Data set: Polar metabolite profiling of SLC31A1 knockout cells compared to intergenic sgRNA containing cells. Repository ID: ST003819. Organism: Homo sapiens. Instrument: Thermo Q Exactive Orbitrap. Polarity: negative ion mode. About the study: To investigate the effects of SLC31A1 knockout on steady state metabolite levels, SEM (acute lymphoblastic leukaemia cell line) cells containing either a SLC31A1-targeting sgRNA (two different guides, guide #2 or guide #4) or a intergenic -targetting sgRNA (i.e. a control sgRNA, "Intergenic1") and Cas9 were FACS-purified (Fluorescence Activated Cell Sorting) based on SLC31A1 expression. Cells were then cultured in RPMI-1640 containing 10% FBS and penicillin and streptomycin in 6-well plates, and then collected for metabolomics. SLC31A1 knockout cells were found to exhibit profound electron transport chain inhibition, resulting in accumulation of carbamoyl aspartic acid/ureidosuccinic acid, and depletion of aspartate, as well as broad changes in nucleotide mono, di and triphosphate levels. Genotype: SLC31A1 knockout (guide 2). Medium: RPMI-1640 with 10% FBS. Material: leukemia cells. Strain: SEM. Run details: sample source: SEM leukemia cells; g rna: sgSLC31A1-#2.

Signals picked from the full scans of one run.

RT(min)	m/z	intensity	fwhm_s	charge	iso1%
4.14	110.991	5.1e7	23	-	-
4.14	822.914	1.2e7	32	-	-
4.14	106.996	2.2e6	11	-	-
4.15	229.959	5.1e6	68	-	-
4.15	824.912	3.7e6	31	-	-
4.17	394.750	3.5e6	9	-	-
4.17	230.947	1.6e6	34	-	-
4.21	123.999	5.2e6	18	-	-
4.23	106.996	3.2e6	7	-	-
4.23	257.865	2.3e6	13	-	-
4.25	139.989	1.7e7	16	-	-
4.25	138.968	2.3e6	46	-	-
4.31	178.997	1.5e6	14	-	-
4.33	394.750	3.7e6	9	-	-
4.33	226.008	2.3e6	18	-	-
4.35	151.981	6.9e6	23	-	-
4.35	353.975	2.2e6	13	-	-
4.35	812.924	1.9e6	21	-	-
4.38	87.885	1.6e7	18	-	-
4.38	306.971	4.0e6	17	-	-
4.38	153.989	2.6e6	32	-	-
4.38	259.971	2.5e6	17	-	-
4.38	192.979	1.5e6	17	-	-
4.40	395.172	5.2e6	24	-	-
4.40	395.007	3.2e6	28	-	-
4.40	126.986	2.1e6	13	-	-
4.40	178.987	1.8e6	18	-	-
4.42	106.996	4.8e6	8	-	-
4.42	197.992	1.8e6	18	-	-
4.44	151.981	7.7e6	5	-	-
4.44	395.179	4.8e6	31	-	-
4.46	243.990	2.0e6	13	-	-
4.46	176.018	1.5e6	21	-	-
4.48	138.981	2.5e6	11	-	-
4.48	215.988	2.0e6	22	-	-
4.50	110.991	7.3e7	22	-	-
4.50	124.994	1.3e7	86	-	-
4.50	257.870	8.7e6	44	-	-
4.50	87.997	5.4e6	23	-	-
4.50	232.993	4.4e6	58	-	-
4.50	257.955	2.6e6	11	-	-
4.52	153.992	7.8e6	39	-	-
4.52	138.992	2.8e6	26	-	-
4.52	140.990	2.4e6	15	-	-
4.54	120.999	5.6e6	16	-	-
4.54	258.008	2.6e6	8	-	-
4.54	394.745	2.1e6	8	-	-
4.54	202.014	1.7e6	16	-	-
4.54	305.978	1.6e6	26	-	-
4.56	106.996	5.0e6	7	-	-
4.56	395.015	2.0e6	8	-	-
4.56	263.972	1.7e6	10	-	-
4.58	151.981	7.5e6	12	-	-
4.58	258.088	6.0e6	23	-	-
4.58	395.167	3.9e6	15	-	-
4.58	178.988	1.6e6	9	-	-
4.60	152.989	1.7e8	86	-	-
4.60	139.989	2.4e7	17	-	-
4.60	175.010	7.8e6	64	-	-
4.60	171.988	7.5e6	59	-	-
4.60	257.937	2.6e6	10	-	-
4.60	306.844	2.2e6	23	-	-
4.60	247.977	2.0e6	23	-	-
4.60	153.946	1.8e6	39	-	-
4.61	94.996	3.8e6	35	-	-
4.61	394.763	3.7e6	7	-	-
4.61	236.968	2.1e6	24	-	-
4.63	257.866	4.1e6	16	-	-
4.63	218.990	3.0e6	21	-	-
4.65	196.979	1.7e7	72	-	-
4.65	301.011	8.1e6	67	-	-
4.65	257.959	4.4e6	30	-	-
4.67	87.885	2.3e7	9	-	-
4.67	227.005	2.1e7	75	-	-
4.67	398.956	5.7e6	48	-	-
4.67	228.997	4.5e6	56	-	-
4.67	173.026	1.9e6	37	-	-
4.69	139.989	2.6e7	6	-	-
4.69	139.985	4.2e6	41	-	-
4.71	176.018	1.7e6	12	-	-
4.73	134.007	4.8e6	54	-	-
4.73	258.004	4.2e6	39	-	-
4.73	200.983	1.6e6	31	-	-
4.75	214.995	3.1e6	69	-	-
4.75	812.924	2.7e6	18	-	-
4.75	219.983	2.4e6	8	-	-
4.77	139.989	2.9e7	5	-	-
4.77	203.995	9.5e6	66	-	-
4.77	228.008	2.2e6	59	-	-
4.79	231.982	2.3e7	72	-	-
4.79	245.981	2.2e7	70	-	-
4.79	162.002	6.9e6	71	-	-
4.79	230.995	2.0e6	15	-	-
4.81	169.992	1.2e8	40	-	-
4.81	351.979	2.3e7	74	-	-
4.81	204.979	9.8e6	70	-	-
4.81	277.975	6.3e6	72	-	-
4.81	174.002	4.4e6	39	-	-
4.81	243.985	3.4e6	21	-	-
4.81	205.974	3.2e6	59	-	-
4.81	208.974	2.8e6	15	-	-
4.81	263.972	2.3e6	13	-	-
4.81	192.979	2.1e6	14	-	-
4.83	274.980	1.0e7	68	-	-
4.83	258.092	8.7e6	63	-	-
4.83	225.997	4.6e6	68	-	-
4.83	138.992	3.1e6	12	-	-
4.83	395.015	2.4e6	12	-	-
4.84	215.995	8.4e6	68	-	-
4.84	111.994	4.9e6	78	-	-
4.84	236.969	1.5e6	8	-	-
4.86	258.026	2.7e6	17	-	-
4.88	232.974	3.7e7	75	-	-
4.88	257.993	1.7e7	74	-	-
4.88	230.982	1.2e7	67	-	-
4.88	212.984	9.3e6	71	-	-
4.88	258.000	8.5e6	74	-	-
4.88	87.997	8.0e6	22	-	-
4.88	202.987	3.9e6	63	-	-
4.88	244.007	1.7e6	7	-	-
4.88	172.019	1.5e6	12	-	-
4.90	231.990	3.2e7	74	-	-
4.90	87.885	2.5e7	14	-	-
4.90	106.996	6.0e6	7	-	-
4.90	257.959	4.4e6	13	-	-
4.90	173.007	3.2e6	66	-	-
4.92	205.987	3.1e7	72	-	-
4.92	257.967	2.4e7	75	-	-
4.92	352.971	1.3e7	75	-	-
4.92	178.987	2.9e6	39	-	-
4.94	257.970	2.0e7	71	-	-
4.94	201.002	7.2e6	66	-	-
4.94	176.984	3.1e6	47	-	-
4.94	197.977	2.5e6	8	-	-
4.96	350.975	1.4e8	75	-	-
4.96	216.979	1.5e7	69	-	-
4.96	154.985	8.8e6	84	-	-
4.96	306.967	6.6e6	74	-	-
4.96	154.996	5.3e6	32	-	-
4.96	152.984	3.1e6	45	-	-
4.98	229.987	2.4e8	74	1	13
4.98	242.982	2.2e7	72	-	-
4.98	201.992	1.2e7	70	1	15
4.98	170.995	1.0e7	70	-	-
4.98	177.979	4.4e6	71	-	-
4.98	88.218	1.5e6	25	-	-
5.00	257.981	3.1e9	75	1	14
5.00	138.986	4.5e8	74	1	7
5.00	197.987	1.3e8	76	1	9
5.00	275.979	6.0e7	74	-	-
5.00	122.991	5.4e7	82	-	-
5.00	171.015	7.9e6	67	-	-
5.00	107.991	7.2e6	105	-	-
5.00	106.996	6.4e6	8	-	-
5.00	226.009	5.0e6	41	-	-
5.00	234.985	4.5e6	38	-	-
5.00	124.987	4.3e6	13	-	-
5.00	174.984	3.9e6	21	-	-
5.00	232.986	3.4e6	48	-	-
5.00	306.840	2.0e6	29	-	-
5.00	140.051	1.6e6	8	-	-
5.02	303.974	5.2e7	75	-	-
5.02	87.885	3.0e7	14	-	-
5.02	87.997	9.1e6	8	-	-
5.02	790.866	4.6e6	21	-	-
5.02	205.991	2.1e6	10	-	-
5.02	174.015	1.8e6	15	-	-
5.04	273.976	6.3e7	75	-	-
5.04	189.992	7.3e6	59	-	-
5.04	164.018	3.7e6	25	-	-
5.06	259.977	2.7e8	74	1	14
5.06	260.992	5.3e7	72	-	-
5.06	200.018	2.7e7	70	-	-
5.06	308.990	1.1e7	69	-	-
5.06	151.981	9.1e6	36	-	-
5.06	228.979	8.8e6	70	-	-
5.06	262.988	6.2e6	25	-	-
5.06	123.986	4.2e6	87	-	-
5.06	138.968	2.2e6	14	-	-
5.07	259.984	3.4e8	74	1	8
5.07	138.020	3.2e7	77	-	-
5.07	257.963	8.5e6	68	-	-
5.07	394.930	8.4e6	72	-	-
5.07	275.972	6.8e6	68	-	-
5.07	394.761	6.6e6	32	-	-
5.07	305.970	5.8e6	68	-	-
5.07	226.009	4.3e6	23	-	-
5.07	156.996	2.3e6	13	-	-
5.07	306.844	2.0e6	23	-	-
5.09	110.991	7.3e7	29	-	-
5.09	172.023	1.1e7	70	-	-
5.09	207.982	3.9e6	30	-	-
5.09	155.976	3.6e6	13	-	-
5.09	236.969	2.6e6	11	-	-
5.09	247.977	2.4e6	39	-	-
5.11	169.992	1.3e8	20	-	-
5.11	185.969	5.5e6	83	-	-
5.11	112.987	4.7e6	76	-	-
5.11	184.023	3.4e6	70	-	-
5.11	309.993	2.1e6	14	-	-
5.13	199.010	2.2e7	71	-	-
5.13	309.985	1.1e7	69	-	-
5.13	244.973	1.1e7	70	-	-
5.13	257.959	5.4e6	22	-	-
5.13	188.984	4.5e6	41	-	-
5.13	260.969	3.9e6	16	-	-
5.13	233.977	3.5e6	14	-	-
5.13	201.997	2.8e6	28	-	-
5.13	139.029	2.0e6	68	-	-
5.15	217.987	1.6e7	75	-	-
5.15	153.992	9.0e6	62	-	-
5.15	135.986	8.9e6	108	-	-
5.15	790.866	5.1e6	17	-	-
5.15	206.990	5.1e6	52	-	-
5.15	395.184	3.7e6	15	-	-
5.15	230.995	2.2e6	24	-	-
5.15	218.975	1.9e6	10	-	-
5.15	138.942	1.8e6	71	-	-
5.17	791.945	2.5e8	59	1	63
5.17	123.999	1.5e7	58	-	-
5.17	106.996	6.6e6	8	-	-
5.17	261.974	6.2e6	58	-	-
5.17	791.003	3.3e6	21	-	-
5.17	352.981	3.2e6	11	-	-
5.17	152.985	2.5e6	44	-	-
5.19	394.965	3.3e9	81	-	-
5.19	306.985	8.2e8	74	1	13
5.19	153.997	4.6e8	75	1	7
5.19	276.988	5.9e7	70	1	9
5.19	233.982	3.2e7	75	-	-
5.19	168.984	1.9e7	92	-	-
5.19	98.743	6.6e6	81	-	-
5.19	138.980	3.4e6	58	-	-
5.19	88.108	2.2e6	61	-	-
5.21	169.992	1.3e8	16	-	-
5.21	395.174	7.5e6	55	-	-
5.21	795.940	5.0e6	33	-	-
5.21	140.990	2.2e6	43	-	-
5.23	213.992	2.0e7	72	-	-
5.23	87.997	1.0e7	21	-	-
5.23	394.751	6.3e6	44	-	-
5.23	212.018	3.0e6	69	-	-
5.25	790.942	7.0e8	59	-	-
5.25	396.960	2.6e8	82	1	17
5.25	87.885	3.3e7	17	-	-
5.25	394.944	1.9e7	75	-	-
5.25	153.992	9.5e6	43	-	-
5.25	123.994	4.2e6	51	-	-
5.25	88.105	2.1e6	64	-	-
5.25	88.218	1.8e6	21	-	-
5.25	197.738	1.7e6	23	-	-
5.25	138.943	1.6e6	17	-	-
5.27	395.968	5.4e8	82	-	-
5.27	394.992	2.1e7	82	-	-
5.27	394.986	1.4e7	53	-	-
5.27	395.000	8.6e6	78	-	-
5.27	258.088	5.9e6	8	-	-
5.27	277.996	5.6e6	68	-	-
5.27	201.021	4.4e6	34	-	-
5.27	395.007	4.2e6	18	-	-
5.27	307.000	4.0e6	74	-	-
5.27	88.107	3.9e6	60	-	-
5.27	168.046	2.8e6	28	-	-
5.27	241.974	2.5e6	32	-	-
5.27	213.987	2.1e6	16	-	-
5.27	147.015	1.8e6	16	-	-
5.27	156.996	1.8e6	9	-	-
5.29	794.940	1.7e7	58	-	-
5.29	153.993	8.7e6	14	-	-
5.29	257.869	8.4e6	15	-	-
5.29	258.097	6.1e6	16	-	-
5.29	310.977	2.6e6	21	-	-
5.29	76.748	1.8e6	67	-	-
5.29	244.007	1.5e6	10	-	-
5.30	139.989	2.7e7	13	-	-
5.30	106.996	7.5e6	11	-	-
5.30	257.874	7.2e6	18	-	-
5.30	256.974	5.4e6	55	-	-
5.30	234.969	4.9e6	62	-	-
5.30	243.990	3.1e6	41	-	-
5.30	156.001	2.6e6	70	-	-
5.32	110.991	7.4e7	10	-	-
5.32	87.884	1.1e7	28	-	-
5.32	304.978	8.6e6	72	-	-
5.32	321.985	6.3e6	61	-	-
5.32	214.987	5.9e6	64	-	-
5.32	94.996	4.1e6	18	-	-
5.32	200.013	3.8e6	55	-	-
5.32	189.979	2.9e6	48	-	-
5.32	138.968	2.2e6	6	-	-
5.32	258.025	2.2e6	13	-	-
5.32	394.878	2.1e6	7	-	-
5.32	219.983	2.0e6	7	-	-
5.32	215.987	2.0e6	13	-	-
5.34	261.996	8.5e6	63	-	-
5.34	235.977	4.2e6	52	-	-
5.34	246.985	3.7e6	16	-	-
5.34	154.993	2.6e6	34	-	-
5.34	307.128	2.3e6	66	-	-
5.34	257.935	2.2e6	9	-	-
5.34	233.986	1.8e6	11	-	-
5.34	236.968	1.7e6	9	-	-
5.34	78.906	1.7e6	67	-	-
5.34	197.977	1.7e6	7	-	-
5.36	141.985	1.7e6	9	-	-
5.38	353.974	2.4e6	33	-	-
5.42	154.981	1.7e6	24	-	-
5.44	228.013	5.7e7	13	1	15
5.46	362.993	6.5e7	14	1	17
5.46	758.971	3.6e7	13	1	37
5.46	269.039	2.7e7	10	1	12
5.46	272.002	1.7e7	10	1	11
5.46	198.014	5.7e6	9	-	-
5.46	229.035	5.1e6	8	-	-
5.46	726.996	3.3e6	8	-	-
5.46	199.022	2.2e6	12	-	-
5.46	187.022	2.2e6	9	-	-
5.46	316.040	2.0e6	12	-	-
5.46	84.333	1.5e6	9	-	-
5.48	275.013	9.1e7	13	1	14
5.48	245.015	7.6e6	12	1	9
5.48	126.986	4.7e6	12	-	-
5.48	217.020	4.7e6	14	-	-
5.48	319.003	2.7e6	10	-	-
5.55	426.937	4.2e6	36	-	-
5.57	137.104	3.0e6	14	-	-
5.59	130.087	4.1e6	13	-	-
5.61	110.991	1.2e7	7	-	-
5.73	89.024	2.5e7	10	1	3
5.75	106.996	1.7e6	13	-	-
5.82	187.042	6.8e6	5	-	-
5.82	379.978	2.0e6	65	-	-
5.82	394.923	1.6e6	9	-	-
5.84	181.992	3.8e6	51	1	10
5.86	94.981	4.9e6	36	-	-
5.88	378.970	2.1e6	63	-	-
5.90	138.002	3.3e6	59	-	-
6.02	110.991	5.4e6	5	-	-
6.03	137.105	2.7e6	15	-	-
6.05	130.087	3.6e6	15	-	-
6.05	394.757	1.8e6	22	1	22
6.19	812.924	2.4e6	69	1	44
6.28	89.024	5.9e6	10	-	-
6.30	87.885	2.4e6	13	-	-
6.36	138.986	9.5e6	17	-	-
6.50	94.981	1.5e6	15	-	-
6.52	123.999	1.8e6	7	-	-
6.81	128.035	1.6e7	8	1	5
6.81	87.009	3.1e6	3	-	-
6.81	760.969	2.2e6	9	1	38
6.81	75.009	2.1e6	10	-	-
6.82	364.991	2.7e8	7	1	16
6.82	173.009	3.9e7	9	1	6
6.82	321.001	9.2e6	8	1	14
6.82	120.999	6.3e6	7	1	7
6.82	165.997	4.5e6	7	1	8
6.82	229.035	3.9e6	8	1	12
6.82	111.009	3.4e6	9	1	9
6.82	730.992	2.1e6	7	1	44
6.84	274.000	1.5e7	7	1	12
6.84	123.999	5.8e6	9	1	8
6.84	230.010	4.7e6	7	1	13
6.84	94.980	2.5e6	7	-	-
6.84	241.020	2.0e6	8	1	16
6.84	263.041	2.0e6	7	1	8
6.86	147.030	1.4e7	8	1	6
6.86	87.009	5.8e6	6	1	4
6.86	146.046	3.4e6	9	1	7
6.86	129.019	2.4e6	9	-	-
6.88	119.035	3.1e6	8	1	5
6.88	89.024	2.4e6	5	-	-
6.88	139.999	1.9e6	8	1	9
6.92	335.062	2.3e6	16	1	14
6.96	89.024	3.5e6	8	1	3
6.96	625.951	1.9e6	121	-	-
7.08	126.905	5.6e6	9	-	-
7.08	71.014	1.6e6	12	1	6
7.10	161.009	2.1e7	12	1	6
7.10	99.009	1.1e7	12	1	5
7.10	75.009	1.0e7	9	1	2
7.10	331.012	3.7e6	8	1	9
7.10	323.026	2.3e6	9	1	14
7.10	157.025	2.1e6	10	1	6
7.10	159.011	2.1e6	7	1	5
7.10	593.959	1.9e6	19	-	-
7.11	556.983	3.6e6	15	-	-
7.15	122.085	1.8e6	12	-	-
7.15	197.046	1.8e6	10	1	11
7.25	129.019	1.9e6	13	1	5
7.27	94.981	7.3e6	29	-	-
7.29	191.020	2.7e6	12	1	8
7.33	233.030	3.6e6	12	1	11
7.37	289.029	6.3e6	15	1	14
7.38	333.019	1.0e7	15	1	15
7.38	94.981	7.6e6	7	-	-
7.38	114.056	6.2e6	13	1	5
7.38	242.028	1.5e6	15	1	14
7.46	305.052	4.1e6	13	1	12
7.60	261.061	1.7e6	13	1	10
7.64	163.025	1.5e6	15	-	-
